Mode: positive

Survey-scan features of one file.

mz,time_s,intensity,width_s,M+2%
134.050,56,3.0e1,7,-
115.042,56,3.1e1,4,-
106.054,56,1.3e1,4,-
462.196,57,2.9e1,3,-
542.139,57,2.8e1,4,-
1750.073,57,2.4e1,3,-
514.136,57,4.3e1,3,-
152.062,57,3.5e1,3,-
1054.339,57,3.4e1,3,-
136.066,58,3.6e1,4,-
146.098,58,3.3e1,2,-
385.093,58,2.6e1,4,-
744.125,58,2.3e1,3,-
486.056,58,2.3e1,5,-
115.045,58,1.6e1,7,-
276.002,59,4.3e1,5,-
805.197,59,2.0e1,5,-
1543.369,59,1.6e1,3,-
537.103,59,3.2e1,3,-
860.119,59,2.1e1,3,-
106.057,59,1.0e1,5,-
501.031,60,2.5e1,5,-
248.059,60,1.4e1,4,-
460.214,61,3.6e1,3,-
530.076,61,1.7e1,3,-
591.986,61,1.5e1,5,-
495.030,61,3.6e1,5,-
279.055,61,1.5e1,5,-
434.043,61,7.9e0,3,-
120.070,62,1.0e1,3,-
497.032,62,1.5e1,7,-
141.965,63,1.8e1,7,-
495.022,64,3.0e1,3,-
393.991,65,2.1e1,3,-
143.041,65,1.4e1,5,-
184.076,65,8.1e0,4,-
543.138,66,4.2e1,4,-
148.063,66,3.9e1,4,-
321.976,66,3.8e1,6,-
248.054,66,1.5e1,5,-
129.020,66,1.1e1,5,-
128.957,66,8.1e0,3,-
113.969,67,1.7e1,4,-
161.091,67,7.5e0,6,-
457.910,67,5.1e0,4,-
147.077,67,1.4e1,4,-
259.974,67,1.2e1,5,-
143.964,68,9.1e0,4,-
128.036,68,7.1e0,6,-
109.032,68,6.5e0,2,-
145.973,68,4.9e0,5,-
363.016,68,4.0e1,5,-
189.043,68,2.4e1,4,-
118.089,69,3.2e1,4,-
111.052,69,7.3e0,4,-
148.067,70,2.8e1,3,-
127.047,71,1.5e1,3,-
130.051,72,2.3e1,5,-
229.980,72,1.0e1,8,-
128.031,72,5.1e0,4,-
219.043,73,7.1e0,4,-
277.110,74,2.0e1,4,-
260.981,75,8.5e0,3,-
396.048,77,2.3e1,6,-
114.975,77,8.4e0,10,-
111.049,77,5.4e0,5,-
115.043,77,2.1e1,12,-
148.065,78,2.6e1,12,-
129.023,78,1.3e1,6,-
136.066,78,2.6e1,5,-
152.058,78,1.5e1,4,-
130.058,78,1.3e1,5,-
134.051,78,6.1e0,4,-
189.045,79,2.0e1,5,-
148.060,79,1.5e1,5,-
113.032,79,1.2e1,3,-
171.033,79,7.1e0,7,-
243.989,79,6.8e0,5,-
130.970,80,1.2e1,10,-
130.974,80,1.4e1,9,-
231.015,80,7.1e0,3,-
114.963,81,5.1e0,5,-
189.050,81,1.7e1,3,-
186.969,81,1.4e1,5,-
113.026,82,2.6e1,5,-
130.053,82,1.2e1,4,-
358.939,82,7.1e0,3,-
227.028,82,3.0e1,6,-
277.041,82,2.2e1,3,-
322.099,83,2.3e1,6,-
107.074,84,5.5e0,4,-
246.988,84,1.3e1,6,-
134.050,84,1.2e1,4,-
128.957,85,1.5e1,5,-
166.060,85,7.1e0,3,-
643.191,85,5.1e0,4,-
127.040,85,1.1e1,4,-
229.984,85,7.1e0,2,-
152.053,86,7.1e0,3,-
104.058,86,2.9e1,4,-
